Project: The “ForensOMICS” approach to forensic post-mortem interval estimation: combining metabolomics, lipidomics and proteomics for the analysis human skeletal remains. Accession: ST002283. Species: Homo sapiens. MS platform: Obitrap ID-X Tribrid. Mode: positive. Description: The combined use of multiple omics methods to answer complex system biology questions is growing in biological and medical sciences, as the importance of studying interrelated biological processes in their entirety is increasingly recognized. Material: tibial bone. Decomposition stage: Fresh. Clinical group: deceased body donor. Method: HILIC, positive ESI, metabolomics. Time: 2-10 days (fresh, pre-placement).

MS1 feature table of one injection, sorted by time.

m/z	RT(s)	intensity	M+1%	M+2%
225.095	611	6.2e4	-	-
453.245	611	5.7e4	-	-
189.134	611	3.1e5	9	-
352.158	612	7.8e4	-	-
281.904	612	7.7e4	-	-
393.185	612	6.0e4	-	-
170.165	613	1.2e5	-	-
510.266	613	5.9e4	-	-
173.091	615	2.9e5	11	-
229.118	615	1.3e5	-	-
116.070	615	6.7e4	-	-
130.159	615	3.3e5	-	-
118.086	615	2.9e5	-	-
341.125	615	1.5e5	11	-
309.152	615	7.3e4	-	-
592.280	615	7.0e4	-	-
343.208	617	1.2e5	-	-
378.174	617	6.7e4	-	-
118.086	620	3.4e5	-	-
281.121	620	3.3e5	10	-
241.201	620	1.9e5	15	-
300.165	620	1.2e5	-	-
286.139	620	1.1e5	-	-
259.139	620	1.0e5	-	-
535.398	620	9.7e4	53	-
449.211	620	8.8e4	-	-
645.965	620	8.1e4	-	-
441.245	620	7.4e4	-	-
383.192	620	7.2e4	-	-
358.255	620	6.7e4	-	-
463.227	620	6.6e4	-	-
427.229	620	6.6e4	-	-
229.184	620	6.2e4	-	-
413.213	620	5.7e4	-	-
753.468	620	5.7e4	-	-
164.029	620	9.4e4	-	-
471.794	623	3.0e5	-	-
125.986	623	2.8e5	-	-
470.810	623	2.0e5	-	-
726.522	623	8.7e4	-	-
303.882	623	7.8e4	-	-
563.401	623	6.6e4	-	-
740.462	623	6.3e4	-	-
709.443	623	6.1e4	-	-
546.263	624	1.6e5	36	-
393.185	624	1.3e5	-	-
414.245	624	1.2e5	-	-
535.258	624	1.1e5	14	-
506.232	624	9.2e4	-	-
364.158	624	8.0e4	-	-
352.158	624	7.9e4	-	-
532.247	624	7.7e4	-	-
513.385	624	6.7e4	79	-
423.196	624	6.4e4	-	-
173.460	624	1.1e5	-	-
660.482	624	8.5e4	-	-
510.265	624	8.4e4	-	-
382.256	624	7.0e4	-	-
191.466	624	6.1e4	31	-
756.030	624	5.6e4	70	-
307.137	625	2.6e5	11	-
285.155	626	2.7e5	13	-
287.218	628	1.2e5	-	-
608.383	628	1.2e5	-	-
200.175	628	1.0e5	-	-
813.571	628	1.0e5	-	-
372.259	628	1.0e5	-	-
712.005	628	9.1e4	51	-
225.095	628	8.9e4	-	-
682.496	628	8.8e4	-	-
189.086	628	8.7e4	-	-
416.285	628	7.8e4	-	-
579.926	628	7.7e4	-	-
460.311	628	6.5e4	-	-
284.206	628	6.4e4	-	-
240.180	628	5.9e4	-	-
255.105	629	6.6e4	-	-
246.155	630	2.7e5	10	-
184.069	630	6.5e4	-	-
378.174	631	7.9e4	15	-
356.192	632	1.6e5	16	-
281.121	632	1.1e5	-	-
118.086	633	3.5e5	-	-
259.139	633	1.1e5	-	-
118.086	635	3.3e5	-	-
317.192	635	8.6e4	-	-
173.461	635	6.3e4	-	-
118.086	639	2.5e5	-	-
283.187	639	1.9e5	12	-
510.266	639	7.6e4	29	-
378.224	639	7.8e4	-	-
211.079	639	6.8e4	-	-
258.109	640	2.9e5	8	-
398.203	640	6.3e4	-	-
281.121	641	1.3e5	13	-
112.086	642	1.7e5	-	-
344.240	642	6.5e4	-	-
130.049	643	1.4e5	-	-
439.229	643	9.1e4	20	-
147.076	643	8.0e4	-	-
342.176	643	1.3e5	18	-
191.040	643	9.6e4	-	-
166.053	644	8.4e4	-	-
494.810	647	2.3e5	-	-
471.794	647	1.7e5	-	-
184.985	647	1.6e5	-	-
139.987	647	8.5e4	-	-
140.995	647	7.0e4	-	-
186.980	647	6.7e4	-	-
453.784	647	6.6e4	-	-
470.811	647	6.3e4	-	-
521.771	647	6.1e4	-	-
563.401	647	5.9e4	-	-
777.541	647	5.8e4	-	-
118.086	648	3.0e5	-	-
125.986	648	2.3e5	-	-
567.287	650	5.8e4	24	-
356.240	650	5.6e4	-	-
130.159	652	3.3e5	-	-
202.166	652	2.7e5	10	-
125.986	652	2.4e5	-	-
173.461	652	6.6e4	-	-
118.086	655	2.9e5	-	-
338.142	657	6.3e4	-	-
131.129	658	9.2e4	-	-
285.202	659	8.6e4	-	-
328.232	659	8.3e4	-	-
130.158	660	3.1e5	-	-
118.086	660	2.7e5	-	-
125.986	660	2.7e5	-	-
356.240	661	7.1e4	-	-
303.883	662	1.2e5	-	-
186.134	663	8.8e4	-	-
130.159	664	3.0e5	-	-
220.150	664	7.6e4	52	-
174.159	666	7.8e4	-	-
365.105	666	5.7e4	-	-
130.159	668	3.1e5	-	-
118.086	668	2.9e5	-	-
259.187	672	1.6e5	11	-
155.092	673	6.4e4	-	-
130.159	675	2.9e5	-	-
125.986	677	3.0e5	-	-
130.159	678	2.6e5	-	-
356.909	680	6.8e4	-	-
288.921	681	2.0e5	-	-
220.934	681	1.3e5	-	-
125.986	681	3.5e5	-	-
130.158	682	2.9e5	-	-
189.170	682	1.2e5	-	-
125.986	691	3.5e5	-	-
118.086	691	2.7e5	-	-
494.810	693	3.1e5	-	-
471.795	693	1.6e5	-	-
470.811	693	7.1e4	-	-
489.805	693	6.0e4	-	-
118.086	698	2.6e5	-	-
303.883	698	1.3e5	-	-
130.159	700	3.3e5	-	-
202.227	707	2.1e5	13	-
303.883	708	1.0e5	-	-
494.810	709	1.1e5	-	-
125.986	709	3.4e5	-	-
174.134	716	2.3e5	7	-
152.947	724	6.3e4	-	-
231.156	724	6.3e4	-	-
303.883	725	1.8e5	-	-
118.086	726	2.7e5	-	-
121.966	726	7.7e4	-	-
118.086	729	2.4e5	-	-
471.794	730	6.5e4	-	-
184.985	734	2.6e5	-	-
139.987	734	1.6e5	-	-
186.980	734	1.1e5	-	-
143.958	734	1.0e5	-	-
140.995	734	9.9e4	-	-
161.969	734	8.8e4	-	-
306.892	734	7.7e4	-	-
141.983	734	6.0e4	-	-
161.969	736	7.9e4	-	-
118.086	738	2.6e5	-	-
282.904	740	5.7e4	-	-
118.086	742	2.7e5	-	-
164.920	745	1.2e5	-	-
362.865	745	5.9e4	-	-
130.158	748	2.4e5	-	-
226.890	751	6.4e4	-	-
287.860	751	6.3e4	-	-
494.810	751	1.2e5	-	-
471.794	751	7.4e4	-	-
382.836	754	5.7e4	-	-
118.086	755	3.2e5	-	-
366.909	758	1.4e5	-	-
252.976	758	9.8e4	-	-
292.941	758	9.5e4	-	-
371.864	758	8.9e4	-	-
248.021	758	8.8e4	-	-
121.966	758	8.3e4	-	-
486.857	758	8.0e4	-	-
481.902	758	7.7e4	-	-
363.015	758	6.1e4	-	-
257.931	758	5.8e4	-	-
130.159	759	2.6e5	-	-
125.986	760	3.2e5	-	-
381.873	760	1.4e5	-	-
283.906	760	5.9e4	-	-
386.829	760	7.3e4	-	-
262.887	763	1.4e5	-	-
297.896	763	6.1e4	-	-
142.938	764	1.6e5	-	-
164.920	770	8.1e4	-	-
287.860	770	7.3e4	-	-
494.810	773	1.1e5	-	-
471.794	773	8.5e4	-	-
118.086	775	2.3e5	-	-
128.019	776	2.8e5	3	18
110.008	777	2.4e5	-	-
202.996	777	1.0e5	-	-
152.035	777	5.6e4	-	-
128.019	779	3.0e5	14	-
118.086	783	2.1e5	-	-
118.086	787	2.1e5	-	-
118.086	791	2.5e5	-	-
494.810	793	1.8e5	-	-
471.794	793	1.1e5	-	-
118.086	795	2.1e5	-	-
303.883	800	5.7e4	-	-
130.159	801	2.6e5	-	-
118.086	801	2.3e5	-	-
128.019	801	9.6e4	-	-
118.086	806	2.0e5	-	-
494.810	806	1.5e5	-	-
471.794	806	1.2e5	-	-
127.058	808	7.3e4	-	-
118.086	809	2.3e5	-	-
226.890	810	6.6e4	-	-
288.921	813	8.2e4	-	-
494.810	816	2.2e5	-	-
471.794	816	1.6e5	-	-
303.883	816	9.2e4	-	-
453.784	816	6.3e4	-	-
141.958	817	8.7e4	-	-
516.820	823	6.7e4	-	-
318.875	823	5.8e4	-	-
344.875	824	3.0e5	8	-
474.832	824	2.8e5	9	-
362.885	824	2.3e5	-	-
385.901	824	1.6e5	8	-
542.819	824	1.1e5	-	-
129.979	824	1.0e5	-	-
307.905	824	9.2e4	-	-
273.954	824	9.0e4	-	-
130.158	824	2.0e5	-	-
604.789	824	1.2e5	11	-
102.970	824	8.8e4	-	-
250.938	824	7.1e4	-	-
112.978	824	7.0e4	-	-
129.981	824	6.4e4	-	-
144.991	824	6.4e4	-	-
672.776	824	5.8e4	-	-
126.989	826	1.5e5	-	-
461.802	826	5.6e4	-	-
480.849	829	9.1e4	-	-
412.862	829	2.2e5	-	-
448.833	829	9.2e4	-	-
118.086	830	1.7e5	-	-
130.159	833	2.1e5	-	-
494.811	833	5.6e4	-	-
386.863	834	8.6e4	-	-
141.958	839	1.2e5	-	-
182.984	839	5.7e4	-	-
471.795	841	7.8e4	-	-
300.915	844	7.2e4	-	-
454.850	844	6.4e4	-	-
130.159	845	1.9e5	-	-
494.810	846	1.1e5	-	-
471.794	846	7.4e4	-	-
303.883	846	7.3e4	-	-
141.958	850	1.8e5	-	-
182.984	850	7.8e4	-	-
130.159	853	1.9e5	-	-
124.086	853	9.0e4	-	-
130.158	860	1.7e5	-	-
130.158	863	2.0e5	-	-
494.810	865	8.4e4	-	-
124.086	867	8.8e4	-	-
118.086	870	1.6e5	-	-
494.810	871	2.7e5	-	-
130.159	871	2.2e5	-	-
471.794	871	2.1e5	-	-
303.883	871	1.6e5	-	-
570.710	871	9.2e4	-	-
124.086	876	6.1e4	-	-
127.058	877	7.6e4	-	-
118.086	884	1.5e5	-	-
141.958	885	2.4e5	-	-
130.159	889	3.1e5	-	-
645.463	889	1.1e5	-	-
372.258	889	9.1e4	-	-
667.476	889	7.9e4	61	-
557.411	889	7.7e4	-	-
284.206	889	7.0e4	-	-
124.086	893	9.3e4	-	-
